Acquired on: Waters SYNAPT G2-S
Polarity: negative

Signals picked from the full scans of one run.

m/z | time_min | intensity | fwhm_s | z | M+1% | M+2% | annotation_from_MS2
243.124 | 3.67 | 4.0e3 | 16 | - | - | - |
141.092 | 3.67 | 1.9e3 | 28 | - | - | - |
265.106 | 3.67 | 1.8e3 | 16 | - | - | - |
485.069 | 3.73 | 1.5e4 | 16 | - | - | - |
343.139 | 3.73 | 4.7e3 | 36 | 1 | 21 | - |
383.131 | 3.73 | 3.0e3 | 32 | - | - | - |
399.165 | 3.73 | 2.6e3 | 36 | - | - | - |
231.124 | 3.73 | 2.5e3 | 25 | - | - | - |
459.150 | 3.81 | 7.6e3 | 28 | 1 | 21 | - |
447.223 | 3.81 | 3.1e3 | 20 | 1 | 28 | - |
383.170 | 3.81 | 2.0e3 | 15 | - | - | - |
239.129 | 3.81 | 1.1e3 | 28 | - | - | - |
345.155 | 3.86 | 1.6e5 | 12 | 1 | 13 | - |
385.169 | 3.86 | 2.9e4 | 12 | 1 | 20 | 8 |
413.143 | 3.86 | 2.3e4 | 12 | - | - | - |
481.131 | 3.86 | 5.1e3 | 28 | - | - | - |
453.156 | 3.86 | 2.3e3 | 12 | - | - | - |
617.104 | 3.86 | 1.9e3 | 28 | - | - | - |
377.145 | 3.86 | 1.9e3 | 16 | - | - | - |
263.090 | 3.86 | 1.8e3 | 25 | - | - | - |
445.079 | 3.86 | 1.7e3 | 12 | - | - | - |
521.187 | 3.86 | 1.3e3 | 20 | - | - | - |
197.118 | 3.86 | 9.3e2 | 28 | - | - | - |
359.135 | 3.92 | 1.3e4 | 12 | 1 | 18 | - |
427.121 | 3.92 | 8.1e3 | 15 | 1 | 22 | - |
183.103 | 3.92 | 7.1e3 | 15 | - | - | - |
457.134 | 3.92 | 2.1e3 | 20 | 1 | 27 | - |
245.139 | 3.92 | 2.1e3 | 25 | - | - | - |
495.110 | 3.92 | 2.0e3 | 15 | - | - | - |
473.131 | 3.92 | 1.4e3 | 12 | - | - | - |
449.203 | 3.92 | 1.4e3 | 15 | - | - | - |
247.155 | 3.92 | 1.4e3 | 41 | - | - | - |
389.217 | 3.92 | 1.0e3 | 12 | - | - | - |
175.025 | 4.00 | 6.9e3 | 20 | 1 | 8 | - |
479.116 | 4.00 | 1.2e3 | 28 | - | - | - |
469.075 | 4.06 | 8.4e3 | 16 | - | - | - |
383.171 | 4.06 | 2.3e3 | 16 | - | - | - |
217.017 | 4.06 | 2.3e3 | 25 | - | - | - |
449.099 | 4.06 | 1.3e3 | 20 | - | - | - |
241.108 | 4.14 | 3.0e3 | 16 | - | - | - |
343.085 | 4.14 | 1.0e3 | 23 | - | - | - |
413.142 | 4.19 | 1.6e4 | 20 | - | - | - | C17H26NaO10-
481.242 | 4.19 | 2.0e3 | 23 | - | - | - |
447.185 | 4.19 | 1.4e3 | 33 | - | - | - |
539.248 | 4.19 | 9.7e2 | 36 | 1 | 30 | - |
345.155 | 4.27 | 1.3e5 | 20 | 1 | 15 | - | C16H25O8-
187.098 | 4.27 | 3.2e4 | 12 | - | - | - |
209.079 | 4.27 | 2.2e4 | 12 | - | - | - |
507.148 | 4.27 | 1.2e4 | 23 | - | - | - |
387.202 | 4.27 | 3.2e3 | 20 | - | - | - |
385.187 | 4.39 | 4.5e3 | 15 | 1 | 19 | - |
373.150 | 4.39 | 2.1e3 | 36 | - | - | - |
151.923 | 4.39 | 1.0e3 | 192 | - | - | - |
337.137 | 4.47 | 1.4e4 | 13 | - | - | - | C14H22N2NaO6-
243.124 | 4.47 | 3.3e3 | 25 | - | - | - |
345.155 | 4.52 | 2.1e6 | 12 | 1 | 14 | - | C16H25O8-
269.150 | 4.52 | 2.3e5 | 13 | 1 | 12 | 1 | C13H21N2O4-
413.142 | 4.52 | 9.2e4 | 12 | 1 | 16 | - | C17H26NaO10-
481.129 | 4.52 | 8.2e3 | 12 | - | - | - |
445.078 | 4.52 | 5.4e3 | 23 | - | - | - |
444.072 | 4.52 | 5.2e3 | 23 | - | - | - |
145.062 | 4.52 | 4.9e3 | 13 | - | - | - |
361.149 | 4.52 | 4.6e3 | 16 | - | - | - |
494.054 | 4.52 | 3.1e3 | 23 | - | - | - |
490.077 | 4.52 | 3.0e3 | 12 | 1 | 28 | - |
411.202 | 4.52 | 2.6e3 | 21 | - | - | - |
285.133 | 4.52 | 1.6e3 | 28 | - | - | - |
405.176 | 4.60 | 2.8e4 | 21 | 1 | 18 | - |
427.158 | 4.60 | 6.8e3 | 13 | - | - | - |
485.165 | 4.60 | 5.7e3 | 12 | - | - | - |
267.123 | 4.60 | 2.4e3 | 43 | - | - | - |
367.138 | 4.60 | 1.5e3 | 35 | - | - | - |
227.128 | 4.60 | 1.5e3 | 25 | - | - | - |
445.206 | 4.60 | 1.1e3 | 45 | - | - | - |
383.153 | 4.66 | 4.8e3 | 12 | - | - | - |
201.023 | 4.66 | 4.2e3 | 20 | - | - | - |
269.139 | 4.74 | 4.7e3 | 15 | - | - | - |
363.165 | 4.74 | 1.3e3 | 20 | 1 | 26 | - |
385.150 | 4.74 | 1.3e3 | 40 | - | - | - |
101.941 | 4.74 | 1.1e3 | 242 | - | - | - |
345.156 | 4.80 | 4.8e5 | 12 | 1 | 14 | - | C16H25O8-
413.143 | 4.80 | 6.0e4 | 12 | 1 | 18 | - | C17H26NaO10-
481.130 | 4.80 | 9.4e3 | 12 | 1 | 24 | - |
549.118 | 4.80 | 4.8e3 | 12 | 1 | 25 | - |
617.106 | 4.80 | 2.5e3 | 20 | - | - | - |
565.088 | 4.80 | 9.7e2 | 28 | - | - | - |
429.195 | 4.86 | 4.8e3 | 20 | - | - | - |
433.207 | 4.86 | 1.4e3 | 28 | - | - | - |
393.239 | 4.86 | 1.3e3 | 15 | - | - | - |
183.103 | 4.94 | 1.9e3 | 28 | - | - | - |
383.171 | 4.94 | 1.9e3 | 15 | - | - | - |
199.098 | 4.94 | 1.4e3 | 35 | - | - | - |
145.931 | 4.99 | 3.0e3 | 233 | - | - | - |
146.961 | 4.99 | 8.6e2 | 180 | - | - | - |
425.181 | 5.07 | 1.4e4 | 16 | - | - | - |
239.903 | 5.07 | 2.6e3 | 109 | 1 | 12 | - |
477.103 | 5.13 | 2.6e5 | 12 | 1 | 20 | 4 | C22H21O12-
499.085 | 5.13 | 7.0e4 | 12 | 1 | 22 | 4 |
345.155 | 5.13 | 5.8e4 | 13 | 1 | 16 | - |
243.124 | 5.13 | 1.3e4 | 16 | - | - | - |
567.072 | 5.13 | 1.1e4 | 12 | - | - | - |
413.142 | 5.13 | 7.6e3 | 16 | - | - | - |
265.106 | 5.13 | 5.9e3 | 16 | - | - | - |
199.134 | 5.13 | 4.9e3 | 12 | - | - | - |
455.154 | 5.13 | 4.8e3 | 20 | - | - | - |
301.072 | 5.13 | 4.7e3 | 16 | - | - | - |
635.059 | 5.13 | 4.4e3 | 20 | 1 | 28 | - |
576.021 | 5.13 | 4.0e3 | 20 | - | - | - |
229.017 | 5.13 | 3.2e3 | 12 | - | - | - |
577.026 | 5.13 | 2.5e3 | 25 | - | - | - |
515.059 | 5.13 | 2.5e3 | 20 | - | - | - |
703.045 | 5.13 | 2.2e3 | 20 | - | - | - |
561.055 | 5.13 | 2.1e3 | 20 | - | - | - |
481.130 | 5.13 | 1.7e3 | 20 | - | - | - |
347.170 | 5.21 | 6.5e3 | 23 | - | - | - |
272.095 | 5.21 | 2.2e3 | 16 | - | - | - |
413.216 | 5.21 | 8.8e2 | 24 | - | - | - |
242.944 | 5.26 | 1.1e3 | 96 | - | - | - |
174.956 | 5.32 | 5.3e3 | 210 | - | - | - |
385.185 | 5.32 | 3.7e3 | 15 | - | - | - |
130.966 | 5.32 | 1.9e3 | 208 | - | - | - |
195.913 | 5.32 | 1.2e3 | 101 | - | - | - |
453.172 | 5.32 | 9.0e2 | 15 | - | - | - |
383.170 | 5.40 | 2.7e3 | 13 | - | - | - |
405.175 | 5.40 | 2.3e3 | 13 | - | - | - |
248.960 | 5.40 | 2.0e3 | 68 | - | - | - |
367.012 | 5.46 | 1.5e4 | 12 | 1 | 16 | - | C15H11O9S-
221.079 | 5.46 | 3.2e3 | 16 | 1 | 15 | - |
409.186 | 5.46 | 3.1e3 | 23 | - | - | - |
388.994 | 5.46 | 2.4e3 | 12 | - | - | - |
273.170 | 5.46 | 1.8e3 | 31 | - | - | - |
235.926 | 5.46 | 1.7e3 | 129 | - | - | - |
316.948 | 5.46 | 1.1e3 | 77 | - | - | - |
274.111 | 5.46 | 1.0e3 | 12 | - | - | - |
287.056 | 5.46 | 8.5e2 | 16 | - | - | - |
199.097 | 5.54 | 4.5e3 | 12 | - | - | - |
400.143 | 5.54 | 2.6e3 | 13 | - | - | - |
155.108 | 5.54 | 1.2e3 | 51 | - | - | - |
439.160 | 5.59 | 2.1e5 | 20 | - | - | - | C21H27O10-
461.141 | 5.59 | 5.3e4 | 16 | - | - | - |
445.189 | 5.59 | 3.9e3 | 25 | - | - | - |
377.181 | 5.67 | 5.0e3 | 15 | - | - | - |
185.118 | 5.67 | 3.0e3 | 28 | - | - | - |
449.202 | 5.67 | 2.7e3 | 28 | - | - | - |
399.163 | 5.67 | 1.8e3 | 20 | - | - | - |
253.106 | 5.67 | 1.3e3 | 28 | - | - | - |
163.077 | 5.73 | 1.5e3 | 12 | - | - | - |
317.151 | 5.73 | 1.2e3 | 20 | - | - | - |
385.151 | 5.73 | 1.1e3 | 28 | - | - | - |
347.171 | 5.79 | 1.8e4 | 15 | - | - | - |
385.186 | 5.79 | 4.8e3 | 25 | 1 | 25 | - |
415.158 | 5.79 | 3.4e3 | 15 | - | - | - |
383.171 | 5.79 | 3.3e3 | 15 | - | - | - |
198.114 | 5.87 | 5.8e3 | 13 | - | - | - |
283.118 | 5.87 | 4.6e3 | 17 | - | - | - |
409.148 | 5.87 | 1.2e3 | 20 | - | - | - |
450.177 | 5.87 | 1.1e3 | 25 | - | - | - |
199.098 | 5.93 | 1.1e4 | 17 | - | - | - |
363.165 | 5.93 | 3.4e3 | 32 | - | - | - |
477.234 | 5.93 | 1.9e3 | 23 | - | - | - |
413.142 | 5.93 | 1.5e3 | 33 | - | - | - |
537.232 | 5.93 | 1.5e3 | 33 | - | - | - |
445.170 | 5.93 | 1.5e3 | 23 | - | - | - |
287.150 | 5.93 | 9.4e2 | 17 | - | - | - |
541.264 | 6.01 | 1.9e5 | 17 | 1 | 25 | 8 |
609.251 | 6.01 | 2.3e4 | 17 | 1 | 27 | - |
413.217 | 6.01 | 1.8e4 | 17 | - | - | - |
439.160 | 6.01 | 1.2e4 | 13 | 1 | 25 | 5 |
345.155 | 6.01 | 8.1e3 | 28 | 1 | 14 | - |
677.239 | 6.01 | 3.8e3 | 20 | - | - | - |
481.202 | 6.01 | 2.8e3 | 25 | - | - | - |
281.103 | 6.01 | 2.4e3 | 24 | - | - | - |
407.193 | 6.01 | 2.2e3 | 25 | - | - | - |
507.148 | 6.01 | 1.9e3 | 12 | - | - | - |
745.224 | 6.01 | 1.7e3 | 28 | - | - | - |
473.238 | 6.01 | 1.4e3 | 33 | - | - | - |
401.145 | 6.01 | 9.9e2 | 41 | - | - | - |
297.134 | 6.06 | 1.2e4 | 24 | - | - | - |
448.161 | 6.06 | 4.5e3 | 13 | - | - | - |
453.174 | 6.06 | 4.5e3 | 33 | 1 | 27 | - |
183.103 | 6.06 | 4.2e3 | 25 | - | - | - |
549.123 | 6.06 | 4.2e3 | 33 | - | - | - |
602.225 | 6.06 | 4.1e3 | 28 | - | - | - |
445.207 | 6.06 | 3.9e3 | 17 | 1 | 29 | - |
514.283 | 6.06 | 3.1e3 | 37 | - | - | - |
257.139 | 6.06 | 2.2e3 | 45 | - | - | - |
385.111 | 6.06 | 1.9e3 | 48 | - | - | - |
443.191 | 6.06 | 1.2e3 | 20 | - | - | - |
162.023 | 6.06 | 9.2e2 | 82 | - | - | - |
403.160 | 6.06 | 8.9e2 | 33 | - | - | - |
464.299 | 6.14 | 3.5e4 | 20 | - | - | - |
387.200 | 6.14 | 1.1e4 | 15 | - | - | - |
377.180 | 6.14 | 5.4e3 | 15 | - | - | - |
431.227 | 6.14 | 3.0e3 | 15 | 1 | 31 | - |
499.213 | 6.14 | 2.2e3 | 20 | - | - | - |
399.162 | 6.14 | 1.8e3 | 28 | - | - | - |
233.079 | 6.14 | 1.1e3 | 33 | - | - | - |
539.247 | 6.20 | 3.8e5 | 12 | 1 | 25 | - |
201.113 | 6.20 | 2.8e4 | 12 | - | - | - |
607.234 | 6.20 | 2.1e4 | 24 | - | - | - |
